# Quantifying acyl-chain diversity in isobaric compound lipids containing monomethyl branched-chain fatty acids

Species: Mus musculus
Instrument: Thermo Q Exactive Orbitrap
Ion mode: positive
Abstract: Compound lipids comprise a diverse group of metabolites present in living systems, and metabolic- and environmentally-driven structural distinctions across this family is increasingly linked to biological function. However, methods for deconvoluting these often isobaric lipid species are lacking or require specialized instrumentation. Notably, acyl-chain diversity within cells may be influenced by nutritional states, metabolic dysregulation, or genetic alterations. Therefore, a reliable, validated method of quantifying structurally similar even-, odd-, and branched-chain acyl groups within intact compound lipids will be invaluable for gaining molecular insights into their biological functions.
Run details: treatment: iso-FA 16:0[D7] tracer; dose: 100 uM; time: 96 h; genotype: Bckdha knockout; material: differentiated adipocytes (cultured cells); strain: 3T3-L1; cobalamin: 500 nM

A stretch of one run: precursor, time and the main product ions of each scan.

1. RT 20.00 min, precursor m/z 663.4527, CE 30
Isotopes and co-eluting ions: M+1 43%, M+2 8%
55.0298 = 42 / 57.0699 = 70 / 327.0763 = 53 / 383.1404 = 240 / 439.2017 = 550 / 495.2653 = 999 / 551.3281 = 391 / 607.3881 = 88

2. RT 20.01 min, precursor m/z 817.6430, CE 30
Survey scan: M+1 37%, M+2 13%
86.0961 = 77 / 184.0728 = 999

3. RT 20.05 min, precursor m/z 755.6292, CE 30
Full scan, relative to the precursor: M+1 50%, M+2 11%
86.0962 = 55 / 184.0730 = 999

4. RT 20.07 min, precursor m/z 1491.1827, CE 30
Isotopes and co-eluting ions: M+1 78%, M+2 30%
124.9992 = 54 / 184.0729 = 999

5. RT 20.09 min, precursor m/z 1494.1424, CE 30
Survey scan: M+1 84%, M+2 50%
184.0728 = 999 / 185.0764 = 40 / 760.5817 = 44

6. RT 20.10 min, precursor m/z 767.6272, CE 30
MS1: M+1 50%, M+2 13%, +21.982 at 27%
86.0962 = 76 / 184.0730 = 999

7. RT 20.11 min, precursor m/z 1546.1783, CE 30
124.9992 = 55 / 184.0730 = 999 / 185.0765 = 53

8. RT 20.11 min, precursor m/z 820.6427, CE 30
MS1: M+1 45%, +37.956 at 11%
86.0961 = 92 / 184.0729 = 999

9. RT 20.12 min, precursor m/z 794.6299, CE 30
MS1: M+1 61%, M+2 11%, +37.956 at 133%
86.0962 = 72 / 184.0730 = 999 / 653.5396 = 45

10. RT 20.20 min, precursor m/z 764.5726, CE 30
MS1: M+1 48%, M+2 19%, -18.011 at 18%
92.0084 = 48 / 102.1276 = 999 / 184.0724 = 88

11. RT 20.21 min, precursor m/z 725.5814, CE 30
86.0961 = 73 / 184.0730 = 999 / 584.5594 = 48

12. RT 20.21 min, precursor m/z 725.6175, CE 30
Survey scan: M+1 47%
86.0961 = 66 / 184.0730 = 999 / 584.5590 = 45

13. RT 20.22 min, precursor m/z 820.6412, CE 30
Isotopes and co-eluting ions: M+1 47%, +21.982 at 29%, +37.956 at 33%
86.0962 = 82 / 184.0728 = 999

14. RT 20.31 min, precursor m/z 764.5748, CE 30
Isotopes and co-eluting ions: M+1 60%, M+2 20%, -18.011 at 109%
60.0809 = 40 / 92.0091 = 71 / 102.1275 = 999 / 184.0742 = 68

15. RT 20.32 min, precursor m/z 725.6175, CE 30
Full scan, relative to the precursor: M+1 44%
86.0961 = 67 / 184.0730 = 999

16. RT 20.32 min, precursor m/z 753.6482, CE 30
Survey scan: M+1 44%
86.0961 = 60 / 184.0730 = 999

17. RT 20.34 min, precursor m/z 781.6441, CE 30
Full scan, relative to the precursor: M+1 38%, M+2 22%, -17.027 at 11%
86.0962 = 61 / 184.0729 = 999 / 397.8285 = 40

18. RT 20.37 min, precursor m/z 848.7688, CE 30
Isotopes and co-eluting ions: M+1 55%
92.0064 = 795 / 92.0124 = 999 / 184.0732 = 813 / 215.9275 = 439 / 346.0589 = 460 / 348.3782 = 450 / 549.4844 = 894 / 575.5062 = 582 / 577.5198 = 996 / 704.1478 = 486

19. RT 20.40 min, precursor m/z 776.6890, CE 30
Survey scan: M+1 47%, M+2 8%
86.0961 = 81 / 184.0728 = 999 / 185.0767 = 62

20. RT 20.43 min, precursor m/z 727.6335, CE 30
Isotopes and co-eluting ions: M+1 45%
86.0962 = 63 / 184.0730 = 999

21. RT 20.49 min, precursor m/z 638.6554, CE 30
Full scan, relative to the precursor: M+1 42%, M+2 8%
60.0808 = 47 / 102.1275 = 999

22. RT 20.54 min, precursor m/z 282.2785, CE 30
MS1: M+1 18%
92.0095 = 110 / 108.0284 = 51 / 142.0383 = 56 / 282.2764 = 999

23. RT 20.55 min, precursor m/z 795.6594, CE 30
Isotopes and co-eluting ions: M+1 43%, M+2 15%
86.0962 = 83 / 184.0730 = 999

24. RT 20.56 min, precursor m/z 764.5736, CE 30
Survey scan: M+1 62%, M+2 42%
92.0087 = 150 / 102.1276 = 999 / 184.0741 = 102

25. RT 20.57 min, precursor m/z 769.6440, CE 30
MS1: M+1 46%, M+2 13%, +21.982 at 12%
86.0962 = 79 / 184.0730 = 999

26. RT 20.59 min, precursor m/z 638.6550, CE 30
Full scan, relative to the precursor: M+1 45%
102.1275 = 999

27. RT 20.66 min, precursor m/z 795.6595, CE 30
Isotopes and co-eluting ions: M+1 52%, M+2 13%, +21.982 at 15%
86.0962 = 68 / 184.0730 = 999

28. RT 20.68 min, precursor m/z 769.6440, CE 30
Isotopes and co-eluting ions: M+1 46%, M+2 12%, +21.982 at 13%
86.0963 = 57 / 184.0729 = 999

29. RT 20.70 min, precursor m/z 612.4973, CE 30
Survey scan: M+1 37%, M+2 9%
87.8839 = 810 / 109.1291 = 737 / 120.0278 = 696 / 187.1497 = 825 / 279.7155 = 821 / 384.4448 = 999

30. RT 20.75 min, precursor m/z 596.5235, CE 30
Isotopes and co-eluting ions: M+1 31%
70.9076 = 51 / 71.0386 = 60 / 86.0156 = 59 / 92.0055 = 84 / 92.0104 = 266 / 198.2283 = 71 / 253.8814 = 61 / 277.8300 = 56 / 390.2620 = 67 / 596.5199 = 999

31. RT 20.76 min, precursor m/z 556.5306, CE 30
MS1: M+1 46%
67.0541 = 475 / 69.0698 = 434 / 81.0695 = 574 / 83.0858 = 440 / 95.0853 = 448 / 96.0917 = 404 / 109.1010 = 358 / 135.1166 = 660 / 355.0143 = 414 / 556.5307 = 999

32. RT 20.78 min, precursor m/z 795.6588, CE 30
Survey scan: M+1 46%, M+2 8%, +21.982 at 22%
86.0962 = 58 / 92.0082 = 50 / 184.0730 = 999

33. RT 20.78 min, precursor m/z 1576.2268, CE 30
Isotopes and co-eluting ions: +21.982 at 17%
184.0732 = 999 / 185.0762 = 57

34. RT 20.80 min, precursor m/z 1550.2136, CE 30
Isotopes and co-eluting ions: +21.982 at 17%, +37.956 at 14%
184.0728 = 999 / 185.0767 = 47 / 370.8109 = 40 / 421.7885 = 40 / 696.7663 = 50 / 697.0939 = 51 / 923.2858 = 50 / 1444.4755 = 62

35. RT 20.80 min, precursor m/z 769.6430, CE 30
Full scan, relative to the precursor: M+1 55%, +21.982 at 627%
86.0968 = 60 / 184.0725 = 999

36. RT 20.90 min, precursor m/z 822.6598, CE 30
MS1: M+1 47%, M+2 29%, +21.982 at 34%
86.0963 = 74 / 184.0728 = 999

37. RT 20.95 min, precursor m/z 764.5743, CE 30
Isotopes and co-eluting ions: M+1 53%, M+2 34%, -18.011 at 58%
102.1275 = 999 / 184.0738 = 79 / 654.6301 = 40

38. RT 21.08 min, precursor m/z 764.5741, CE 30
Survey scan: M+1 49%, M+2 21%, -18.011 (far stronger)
60.0806 = 42 / 102.1275 = 999 / 264.2692 = 41

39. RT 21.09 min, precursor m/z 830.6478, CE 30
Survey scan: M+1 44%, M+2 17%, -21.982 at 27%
92.0085 = 337 / 102.1276 = 149 / 270.1537 = 136 / 545.2445 = 159 / 673.7670 = 169 / 728.2114 = 151 / 830.6362 = 999

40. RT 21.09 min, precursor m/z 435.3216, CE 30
67.0774 = 774 / 72.0243 = 782 / 101.9365 = 859 / 123.8621 = 901 / 204.1717 = 999 / 376.3303 = 790 / 404.3304 = 949

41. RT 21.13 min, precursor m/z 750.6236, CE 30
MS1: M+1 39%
88.1118 = 999 / 92.0058 = 67 / 92.0117 = 113 / 104.0682 = 43 / 345.2477 = 44 / 508.7761 = 52 / 665.7568 = 50 / 750.6163 = 208

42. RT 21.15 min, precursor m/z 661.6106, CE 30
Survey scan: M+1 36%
79.0838 = 466 / 80.0334 = 375 / 92.0082 = 999 / 92.0132 = 500

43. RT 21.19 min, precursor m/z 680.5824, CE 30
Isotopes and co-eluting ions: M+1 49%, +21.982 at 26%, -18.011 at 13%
76.9451 = 257 / 92.0103 = 999 / 173.8885 = 272 / 291.1319 = 273

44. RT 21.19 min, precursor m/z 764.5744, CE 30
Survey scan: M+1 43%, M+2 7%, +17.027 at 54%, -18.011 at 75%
102.1274 = 999 / 262.2526 = 252

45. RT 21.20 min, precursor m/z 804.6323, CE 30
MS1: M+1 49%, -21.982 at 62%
79.0036 = 109 / 92.0095 = 354 / 158.9246 = 114 / 183.0300 = 107 / 184.0733 = 388 / 256.8379 = 126 / 413.2654 = 553 / 414.2710 = 444 / 727.9316 = 124 / 804.6304 = 999

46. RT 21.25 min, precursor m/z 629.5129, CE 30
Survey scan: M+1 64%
71.0491 = 597 / 92.0110 = 860 / 95.0852 = 491 / 109.1010 = 508 / 355.2845 = 999 / 377.2657 = 712 / 381.2985 = 622 / 457.0181 = 504 / 543.4333 = 658 / 594.5676 = 502

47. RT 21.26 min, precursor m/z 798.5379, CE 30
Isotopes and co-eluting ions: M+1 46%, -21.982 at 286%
92.0111 = 228 / 124.9369 = 206 / 167.9794 = 330 / 184.0729 = 999 / 212.2691 = 88 / 362.2278 = 82 / 403.1705 = 88 / 657.1782 = 88 / 657.5693 = 120 / 798.5349 = 303

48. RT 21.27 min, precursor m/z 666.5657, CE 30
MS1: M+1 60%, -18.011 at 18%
92.0112 = 164 / 102.1276 = 999 / 102.9656 = 63 / 509.0568 = 59 / 612.9523 = 62

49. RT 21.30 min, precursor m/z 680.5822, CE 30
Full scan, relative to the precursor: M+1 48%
50.8949 = 340 / 59.0806 = 368 / 92.0107 = 999 / 102.1275 = 530 / 214.9600 = 451 / 284.7816 = 531 / 360.8328 = 498 / 570.1067 = 719 / 641.5718 = 643

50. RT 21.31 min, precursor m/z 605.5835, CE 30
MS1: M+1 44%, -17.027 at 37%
50.9375 = 191 / 50.9790 = 171 / 64.0502 = 229 / 92.0065 = 269 / 92.0108 = 457 / 132.0906 = 241 / 214.2712 = 253 / 418.6848 = 367 / 605.5854 = 999

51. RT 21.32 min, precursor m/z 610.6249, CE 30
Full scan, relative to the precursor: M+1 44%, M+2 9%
92.0103 = 87 / 281.2947 = 329 / 282.2776 = 978 / 299.3055 = 290 / 309.3241 = 338 / 310.3093 = 999 / 327.3378 = 254 / 565.5646 = 151

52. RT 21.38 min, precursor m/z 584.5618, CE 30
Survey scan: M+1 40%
67.0539 = 361 / 69.0697 = 323 / 81.0698 = 398 / 83.0852 = 424 / 92.0120 = 328 / 95.0853 = 583 / 109.1011 = 311 / 121.1016 = 267 / 135.1160 = 260 / 584.5596 = 999

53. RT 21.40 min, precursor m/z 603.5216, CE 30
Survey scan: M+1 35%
67.9903 = 399 / 88.1117 = 409 / 92.0073 = 400 / 112.0088 = 369 / 144.0542 = 539 / 315.2780 = 487 / 530.2438 = 500 / 603.5145 = 999

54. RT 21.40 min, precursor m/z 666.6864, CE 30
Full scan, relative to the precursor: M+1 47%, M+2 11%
60.0809 = 40 / 102.1275 = 999

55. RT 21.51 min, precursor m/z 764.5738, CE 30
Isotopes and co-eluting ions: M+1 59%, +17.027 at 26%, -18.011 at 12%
60.0809 = 43 / 92.0054 = 74 / 92.0115 = 99 / 102.1276 = 999 / 109.1015 = 55 / 746.7654 = 43

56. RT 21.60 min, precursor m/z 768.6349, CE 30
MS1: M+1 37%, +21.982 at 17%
57.0702 = 415 / 88.1121 = 457 / 92.0081 = 999 / 97.1010 = 880 / 125.0963 = 844 / 203.1279 = 776 / 238.1271 = 444 / 495.3638 = 595 / 497.3801 = 752 / 549.4854 = 848

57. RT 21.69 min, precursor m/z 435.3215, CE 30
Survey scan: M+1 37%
70.0058 = 738 / 92.0119 = 999 / 100.9285 = 810 / 149.0225 = 856 / 400.3110 = 905

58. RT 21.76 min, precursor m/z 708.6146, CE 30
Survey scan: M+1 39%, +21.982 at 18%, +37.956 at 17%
53.0531 = 585 / 89.0092 = 618 / 92.0094 = 999 / 95.0454 = 673 / 120.9483 = 608 / 126.8869 = 775 / 131.1232 = 719 / 214.1086 = 807 / 216.9546 = 702

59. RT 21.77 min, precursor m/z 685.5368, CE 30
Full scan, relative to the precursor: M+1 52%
92.0053 = 233 / 92.0116 = 269 / 99.0799 = 208 / 214.7529 = 159 / 218.0801 = 135 / 251.2436 = 131 / 409.3294 = 333 / 431.3157 = 443 / 569.4526 = 197 / 685.5431 = 999

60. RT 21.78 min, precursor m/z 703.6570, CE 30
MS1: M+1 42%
60.0809 = 999 / 60.9230 = 51 / 92.0081 = 173 / 92.0126 = 66 / 97.8789 = 60 / 136.1615 = 59 / 271.9468 = 60 / 438.8080 = 56 / 523.1642 = 70
